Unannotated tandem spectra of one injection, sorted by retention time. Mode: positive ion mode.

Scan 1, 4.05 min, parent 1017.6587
253.1934 6
379.3020 9
397.3064 19
398.3137 9
415.3202 100
416.3217 27
433.3284 65
434.3263 20
451.3402 18
469.3444 12

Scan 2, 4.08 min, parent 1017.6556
253.1969 8
379.3009 9
397.3098 15
415.3190 100
416.3238 30
433.3282 67
434.3317 25
451.3399 23
469.3512 20
470.3518 8

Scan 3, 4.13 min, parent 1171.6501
375.2652 41
393.2794 69
395.2933 37
409.2731 28
411.2839 29
415.3164 30
433.3267 32
622.0297 100
623.3427 77
624.3454 32

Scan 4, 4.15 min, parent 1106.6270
415.3191 77
433.3286 100
451.3424 38
469.3484 51
571.2927 55
937.7017 52
938.7050 37
1017.6604 82
1018.6609 46
1039.6428 69

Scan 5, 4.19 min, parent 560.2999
253.1926 10
397.3077 16
398.3126 7
415.3151 74
416.3206 20
433.3321 30
473.3210 50
474.3225 13
491.3325 100
492.3395 34

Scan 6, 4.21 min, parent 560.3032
204.0845 12
253.1943 12
397.3126 18
415.3196 71
416.3151 17
433.3327 19
473.3245 54
474.3277 14
491.3340 100
492.3351 27

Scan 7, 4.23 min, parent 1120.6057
415.3163 76
433.3293 100
434.3334 40
451.3409 36
469.3506 36
473.3220 36
491.3351 42
513.2866 26
571.2924 60
1039.6454 36

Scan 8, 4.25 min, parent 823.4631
397.3085 10
415.3186 92
416.3221 29
433.3291 100
434.3323 31
451.3404 17
469.3505 13
495.2760 13
513.2859 21
549.3089 10

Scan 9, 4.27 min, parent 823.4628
397.3077 9
415.3186 91
416.3223 28
433.3293 100
434.3323 28
451.3408 17
469.3509 15
495.2760 11
513.2865 20
531.2970 9

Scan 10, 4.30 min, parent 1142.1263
415.3171 22
433.3277 31
461.2895 100
462.2901 32
513.2848 14
549.3107 15
637.3215 41
638.3226 15
1017.6624 19
1018.6636 13

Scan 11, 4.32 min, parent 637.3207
163.0746 58
191.1059 26
257.1876 36
275.2029 24
425.2522 32
425.2686 37
426.2711 26
443.2759 100
444.2758 22
461.2901 39

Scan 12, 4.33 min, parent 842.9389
397.3057 17
415.3170 94
416.3188 33
433.3306 100
434.3316 25
473.3255 21
491.3346 34
513.2871 13
571.2935 17
587.2532 12

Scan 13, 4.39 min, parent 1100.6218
397.3090 12
415.3191 90
416.3224 30
433.3296 100
434.3325 31
451.3405 24
469.3490 24
495.2730 10
513.2856 18
937.7018 12

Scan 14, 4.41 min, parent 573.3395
183.1168 10
239.1407 15
267.1733 16
361.2858 11
379.2977 66
380.3006 19
397.3106 25
473.3238 27
491.3333 100
492.3363 30

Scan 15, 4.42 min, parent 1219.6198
379.2986 19
380.3027 8
397.3087 100
398.3117 29
415.3181 10
433.3282 9
495.2733 12
557.3448 10
573.3410 56
574.3442 19

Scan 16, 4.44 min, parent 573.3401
157.0970 16
211.1473 18
267.1720 18
379.2978 98
380.3037 32
397.3076 100
398.3123 30
473.3213 17
491.3312 76
492.3333 22

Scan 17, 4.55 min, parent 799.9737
381.3145 8
399.3239 56
400.3292 16
417.3341 100
418.3387 30
435.3438 7
453.3558 6
479.2816 14
497.2903 34
498.2943 11

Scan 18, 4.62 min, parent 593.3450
201.1594 9
215.1775 11
253.1951 10
283.2362 9
381.3134 35
382.3180 11
399.3257 100
400.3243 27
417.3327 62
418.3396 17

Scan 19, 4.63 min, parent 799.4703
399.3226 36
400.3290 11
417.3336 100
418.3378 30
435.3429 6
479.2814 14
497.2909 38
498.2927 9
515.3053 8
533.3137 8

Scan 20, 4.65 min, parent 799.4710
399.3226 36
400.3281 11
417.3334 100
418.3368 31
435.3459 6
479.2810 13
497.2919 37
498.2976 11
515.3033 10
533.3115 7

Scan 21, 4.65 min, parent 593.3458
215.1770 15
255.2088 10
283.2422 15
363.3016 11
381.3157 48
399.3239 100
400.3284 36
417.3338 63
418.3409 20
479.2762 12

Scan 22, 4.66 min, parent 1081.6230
399.3238 40
415.3177 54
417.3340 100
418.3396 33
433.3284 60
457.3268 18
475.3350 21
479.2798 24
497.2921 46
555.2945 21

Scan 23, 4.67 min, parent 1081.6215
399.3239 44
415.3183 58
416.3219 17
417.3341 100
418.3363 31
433.3282 62
457.3256 20
475.3395 24
479.2784 21
497.2921 47

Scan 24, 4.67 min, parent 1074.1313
399.3238 20
417.3347 97
418.3379 32
497.2913 100
498.2945 27
515.3032 39
533.3118 57
534.3132 19
555.2955 44
985.6662 22

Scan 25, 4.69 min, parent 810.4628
399.3223 29
400.3239 12
415.3198 12
417.3334 100
418.3368 32
433.3278 12
457.3310 25
475.3409 36
497.2948 27
555.2962 27

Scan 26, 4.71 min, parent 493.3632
145.1001 44
201.1635 68
215.1783 74
241.1924 32
253.1919 34
255.2086 46
283.2449 45
381.3116 40
399.3232 100
421.3241 39

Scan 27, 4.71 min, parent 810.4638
399.3249 30
415.3188 16
417.3347 100
418.3384 29
457.3267 24
475.3405 39
479.2784 13
497.2927 27
498.2983 12
555.2977 29

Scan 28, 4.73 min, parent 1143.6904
363.3022 52
364.3027 17
381.3124 97
382.3165 27
399.3237 100
400.3250 30
417.3329 55
418.3382 18
575.3553 37
593.3644 17

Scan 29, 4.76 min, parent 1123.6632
379.2975 26
380.3018 9
397.3076 100
398.3114 30
415.3176 32
416.3205 10
417.3339 9
573.3411 32
574.3457 12
591.3530 7

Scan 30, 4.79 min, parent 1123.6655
379.2976 31
380.3038 8
397.3079 100
398.3130 32
399.3188 10
415.3170 35
416.3239 11
417.3355 22
497.2889 11
573.3395 26

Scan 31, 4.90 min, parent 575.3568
157.1003 43
197.1297 47
199.1467 43
211.1460 61
223.1461 33
225.1613 33
251.1775 52
279.2092 39
363.3027 100
381.3125 72

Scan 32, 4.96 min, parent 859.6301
253.1934 15
255.2104 16
271.2042 15
361.2863 20
379.2977 100
380.2993 26
397.3080 90
398.3140 25
399.3188 17
415.3186 40

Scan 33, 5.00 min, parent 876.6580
355.2600 26
373.2724 18
379.2982 23
397.3084 81
398.3118 23
415.3179 100
416.3219 32
433.3300 52
434.3323 12
451.3395 38

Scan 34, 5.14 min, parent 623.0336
393.9723 18
413.9762 16
415.9744 17
455.9853 21
475.9957 21
477.9903 37
540.0068 100
541.0024 15
558.0164 37
623.0339 98

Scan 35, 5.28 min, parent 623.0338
393.9679 22
413.9759 14
415.9718 14
455.9861 20
475.9901 21
477.9903 38
540.0065 100
541.0070 11
558.0157 30
623.0338 95

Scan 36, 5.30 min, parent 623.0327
393.9697 19
413.9778 15
415.9702 14
455.9887 20
475.9933 22
477.9884 35
540.0043 94
541.0107 14
558.0158 30
623.0314 100

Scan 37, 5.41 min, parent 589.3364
173.0951 2
229.1568 8
377.2813 7
379.2976 2
395.2916 100
396.2967 31
397.3000 6
413.3032 12
414.3051 4

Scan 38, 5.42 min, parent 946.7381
333.2388 29
361.2897 28
379.2968 80
397.3076 100
411.3219 55
415.3176 64
429.3354 49
447.3460 54
465.3568 69
487.3354 32

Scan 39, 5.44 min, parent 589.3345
229.1548 10
255.1400 6
377.2834 10
393.2733 16
395.2921 100
396.2918 26
397.3094 9
411.2880 21
413.2973 11
587.2599 10

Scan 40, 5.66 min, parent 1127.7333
367.3333 100
368.3371 29
383.3275 24
385.3436 83
386.3471 26
397.3446 13
477.3039 15
495.3121 40
543.3693 24
561.3802 20

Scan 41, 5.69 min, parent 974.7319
409.3083 73
410.3118 23
427.3176 54
441.3342 54
445.3296 27
459.3442 100
460.3491 32
477.3544 37
512.3920 20
517.3478 61

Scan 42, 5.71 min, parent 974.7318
409.3083 68
410.3126 23
427.3180 57
441.3347 60
445.3295 28
459.3442 100
460.3487 33
477.3557 39
512.3943 22
517.3494 83

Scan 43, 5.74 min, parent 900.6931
367.2987 24
385.3087 31
395.2914 15
409.3085 100
410.3120 31
427.3179 53
428.3215 15
445.3290 18
480.3467 16
485.3233 38

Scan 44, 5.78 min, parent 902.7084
367.2976 14
385.3078 17
411.3228 64
412.3271 19
415.3180 13
429.3337 100
430.3376 31
447.3439 27
482.3818 18
487.3386 15

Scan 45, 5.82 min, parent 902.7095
367.2972 17
385.3085 21
393.3137 16
397.3089 13
411.3233 76
412.3285 26
415.3176 12
429.3341 100
430.3377 32
447.3436 21

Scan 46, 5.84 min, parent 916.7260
393.3176 13
397.3077 15
411.3231 73
412.3263 22
415.3199 12
429.3355 100
430.3379 30
447.3461 24
482.3823 19
487.3392 38

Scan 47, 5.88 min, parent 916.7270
377.2815 52
378.2861 22
395.2922 20
411.3249 33
429.3349 38
430.3367 24
453.2963 23
471.3060 26
487.3378 100
488.3417 32

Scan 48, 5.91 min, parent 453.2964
105.0714 1
185.1242 1
215.1724 1
341.1902 1
377.2875 2
435.1430 1
435.2881 19
436.2935 6
451.2636 1
453.2938 100

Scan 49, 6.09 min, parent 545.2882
142.9367 66
144.9383 4
160.9409 3
216.1807 2
397.2596 2
415.3207 8
455.3185 2
487.3185 2
543.2871 3
545.2891 100

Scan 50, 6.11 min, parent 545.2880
142.8892 3
142.9367 90
144.9341 6
160.9487 5
297.2487 4
415.2594 4
415.3044 5
415.3260 6
487.3380 4
545.2850 100

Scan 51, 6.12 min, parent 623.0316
393.9706 20
413.9774 14
415.9710 16
455.9899 19
475.9934 20
477.9850 36
540.0074 100
541.0089 13
558.0188 34
623.0318 85

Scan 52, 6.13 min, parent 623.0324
393.9697 28
413.9775 19
415.9726 15
455.9850 17
475.9950 31
477.9890 37
540.0076 100
541.0115 11
558.0183 37
623.0339 85

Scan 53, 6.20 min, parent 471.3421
133.0389 4
139.1098 4
191.1640 6
225.1566 6
375.2456 8
376.2292 5
435.2497 4
469.2539 5
469.3312 46
471.3391 100

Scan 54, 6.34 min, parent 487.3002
141.0140 11
155.0369 5
187.1490 6
229.0702 6
264.2686 5
297.2646 8
315.2742 9
370.2366 5
485.3215 100
487.3053 66

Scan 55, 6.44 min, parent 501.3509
135.0983 2
149.1268 3
159.1190 2
169.1035 2
199.1463 2
441.3369 11
467.2919 4
499.2749 2
499.3382 9
501.3539 100

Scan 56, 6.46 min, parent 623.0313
141.0165 17
165.0896 77
393.9695 24
413.9779 23
455.9843 21
475.9940 32
477.9900 36
540.0056 100
558.0135 37
623.0312 97

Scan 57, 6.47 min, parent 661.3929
199.0192 3
485.3569 100
486.3619 26
487.3575 5
661.3889 11

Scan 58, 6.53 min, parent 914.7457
363.3048 21
381.3123 27
382.3158 8
395.3281 8
399.3256 9
413.3398 26
414.3441 8
467.3148 10
469.3285 8
471.3419 100

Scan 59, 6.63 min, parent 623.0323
393.9708 19
413.9799 16
415.9686 14
455.9875 15
475.9905 21
477.9884 39
540.0073 95
541.0090 11
558.0197 32
623.0353 100

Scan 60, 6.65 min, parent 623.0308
393.9686 26
413.9760 14
415.9666 13
455.9827 15
475.9962 18
477.9864 30
540.0045 100
541.0098 12
558.0173 43
623.0325 96

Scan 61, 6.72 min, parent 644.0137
165.0877 18
187.0700 7
199.0198 35
467.3634 8
469.3680 100
470.3728 24
471.3309 7
471.3657 8
500.2452 6
644.0161 14

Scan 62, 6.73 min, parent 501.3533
116.0616 7
119.0535 4
128.0565 5
132.0538 4
202.1767 4
232.9741 4
308.9236 4
434.2274 12
439.3094 6
501.3518 100

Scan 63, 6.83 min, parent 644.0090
158.9621 6
165.0898 12
199.0228 15
373.9796 4
411.2879 4
469.2789 5
469.3658 100
470.2904 5
470.3715 18
644.0084 8

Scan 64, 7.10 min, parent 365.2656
144.0965 5
159.1233 4
161.1402 4
163.1429 4
185.1308 5
199.1528 6
246.0383 5
252.1585 4
349.2885 6
365.2638 100

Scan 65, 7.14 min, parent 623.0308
393.9641 20
413.9726 13
415.9715 16
455.9839 23
475.9851 20
477.9858 43
540.0046 100
541.0072 13
558.0123 29
623.0323 89

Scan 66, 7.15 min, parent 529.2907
142.9367 100
144.9421 9
200.9558 5
285.2359 5
315.1185 5
415.3237 8
445.2658 6
527.0853 5
527.3770 11
529.2892 90

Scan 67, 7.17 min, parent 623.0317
393.9707 27
413.9774 18
415.9725 17
455.9827 16
475.9896 36
477.9914 53
540.0060 100
541.0089 19
558.0175 42
623.0335 84

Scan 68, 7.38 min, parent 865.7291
184.0717 18
216.1801 9
226.9464 13
254.2017 11
255.2087 35
273.2250 9
365.3172 100
366.3219 24
383.3262 77
384.3286 20

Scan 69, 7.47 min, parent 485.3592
107.0857 1
149.0869 2
175.1025 1
211.1311 2
283.2339 1
415.1972 1
485.3536 100

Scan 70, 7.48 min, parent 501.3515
153.1359 2
216.1134 2
226.9515 2
278.2783 2
301.2097 2
457.3565 2
483.3585 2
499.3029 2
499.3497 2
501.3533 100

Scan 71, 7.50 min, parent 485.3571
135.1226 5
149.0914 6
156.0660 5
190.0929 5
253.2070 6
255.1214 5
311.3000 9
485.3605 100

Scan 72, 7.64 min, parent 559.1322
223.0617 4
225.0363 3
226.0617 1
227.0456 1
300.0551 2
301.0469 1
357.0692 2
358.0526 2
556.2945 1
559.1311 100

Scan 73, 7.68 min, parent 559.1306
221.1265 7
223.0516 11
225.0453 8
300.9559 6
381.2867 5
487.3090 6
559.1308 100

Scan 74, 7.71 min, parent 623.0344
331.9536 16
393.9697 29
413.9725 16
455.9852 19
475.9910 23
477.9915 46
540.0059 92
541.0070 12
558.0194 35
623.0343 100

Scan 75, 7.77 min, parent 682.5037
150.0552 39
184.0722 8
262.1778 100
263.1799 12
349.2853 19
350.2868 5
367.2987 20
501.4508 5
516.3335 6
624.4498 5

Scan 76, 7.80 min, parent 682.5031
106.0668 5
150.0519 59
262.1760 100
263.1789 17
349.2796 21
367.2970 20
368.3045 6
500.4512 5
516.3454 10
628.4667 4

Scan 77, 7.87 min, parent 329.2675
109.1006 4
113.0998 2
124.9974 3
184.0723 100
185.0750 5
228.2110 4
228.2318 4
264.2688 46
265.2717 10
266.2696 7

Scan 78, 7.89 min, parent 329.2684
124.9968 8
184.0719 100
185.0663 5
264.2672 62
265.2265 2
265.2692 17

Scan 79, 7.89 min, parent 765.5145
146.9798 27
514.4582 89
515.4565 38
516.4566 10
638.4534 100
639.4527 45
640.4526 16
697.5261 74
698.5268 32
699.5349 8

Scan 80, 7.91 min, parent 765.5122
146.9804 27
514.4565 100
515.4579 41
516.4507 9
638.4516 97
639.4525 39
640.4615 12
697.5220 64
698.5283 27
699.5172 8

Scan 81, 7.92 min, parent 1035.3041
184.0719 3
514.4495 4
638.3938 6
638.4514 21
639.4477 8
697.3999 10
697.5244 100
698.5292 45
699.5282 6
700.5376 4

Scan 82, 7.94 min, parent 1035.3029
336.9288 3
514.4450 3
638.4430 21
639.4566 3
697.5189 100
698.5250 50
699.5379 12
765.4474 3
765.4904 4
765.5246 4

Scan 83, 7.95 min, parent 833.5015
146.9799 31
184.0489 13
184.0736 52
514.4562 95
515.4561 27
638.4500 95
639.3963 15
639.4535 33
697.5263 100
698.5272 28

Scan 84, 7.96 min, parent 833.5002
146.9810 34
184.0727 58
514.4533 93
515.4578 37
638.4537 100
639.4559 33
652.6063 13
697.5215 83
698.5223 22
776.5786 11

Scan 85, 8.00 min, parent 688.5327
184.0727 68
196.0777 5
252.2665 20
264.2650 100
265.2630 17
282.2804 14
478.4516 8
490.4652 13
514.4510 12
638.4624 8

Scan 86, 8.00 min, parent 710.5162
135.0077 2
184.0729 21
200.9485 2
297.1028 2
319.1036 2
484.3290 2
548.4837 3
708.5090 2
708.5747 3
710.5177 100

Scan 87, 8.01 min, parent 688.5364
184.0721 100
185.0778 7
196.0725 7
252.2658 16
264.2648 75
265.2705 14
282.2769 7
490.4633 9
514.4564 9
638.4506 8

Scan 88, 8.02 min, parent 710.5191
135.0079 5
184.0721 41
185.0458 3
200.9516 7
204.1081 3
484.3271 5
514.4556 4
529.4856 7
652.4421 5
710.5177 100

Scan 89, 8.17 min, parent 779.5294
146.9831 22
393.2980 92
413.2640 68
528.4759 100
529.4820 29
652.4717 96
653.4717 40
654.4739 9
711.5470 77
712.5458 33

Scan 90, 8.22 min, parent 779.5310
146.9768 28
226.9502 10
393.2915 20
413.2636 31
528.4713 88
529.4798 36
652.4696 100
653.4701 35
711.5370 81
712.5477 34

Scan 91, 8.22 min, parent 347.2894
98.9841 4
107.0853 3
124.9964 14
184.0130 3
184.0714 100
185.0755 8
242.2335 4
264.2674 45
265.2663 4
278.2836 9

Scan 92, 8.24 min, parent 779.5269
146.9795 22
413.2654 15
528.3972 16
528.4756 100
529.4740 20
652.4723 68
653.4702 33
654.4776 13
711.5436 64
712.5480 31

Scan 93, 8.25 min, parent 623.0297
331.9512 24
393.9750 20
413.9734 19
415.9691 19
455.9858 14
475.9884 26
477.9923 42
540.0087 83
558.0178 35
623.0340 100

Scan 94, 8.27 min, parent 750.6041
184.0716 3
189.0184 3
200.9478 3
301.1380 14
302.1400 4
413.2630 100
414.1960 3
414.2662 27
415.2708 5

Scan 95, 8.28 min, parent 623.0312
331.9600 13
393.9619 17
413.9742 12
455.9858 23
475.9958 15
477.9894 29
540.0032 100
541.0028 16
558.0132 38
623.0343 94

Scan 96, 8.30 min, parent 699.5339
146.9800 41
184.0712 70
264.2708 17
360.3214 79
514.4543 100
515.4581 44
516.4656 31
638.4432 66
639.4449 21
640.4558 23

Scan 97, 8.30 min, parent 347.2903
109.1007 3
124.1107 3
124.9969 14
184.0712 100
185.0755 8
189.1615 3
242.2393 4
264.2678 40
265.2682 9
278.2862 12

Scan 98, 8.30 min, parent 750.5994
158.9543 11
184.0799 9
200.9509 12
216.9186 7
226.9466 10
264.2668 7
301.1239 7
301.1483 12
413.2666 100
414.2660 30

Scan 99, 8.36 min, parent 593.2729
111.1139 5
142.9221 8
142.9447 8
184.8848 6
200.9424 6
216.9214 6
281.2303 7
285.2395 6
340.3487 6
593.2676 100

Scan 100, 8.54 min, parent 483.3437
158.9656 3
201.0986 4
236.2333 7
252.2678 4
265.2589 4
283.2733 3
441.3039 7
465.3320 3
467.3947 3
483.3418 100

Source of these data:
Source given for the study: animalia
Acquired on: maXis
Preparation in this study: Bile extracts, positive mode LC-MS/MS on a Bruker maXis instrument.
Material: bile
Method: positive mode LC-MS/MS, maXis
Dataset: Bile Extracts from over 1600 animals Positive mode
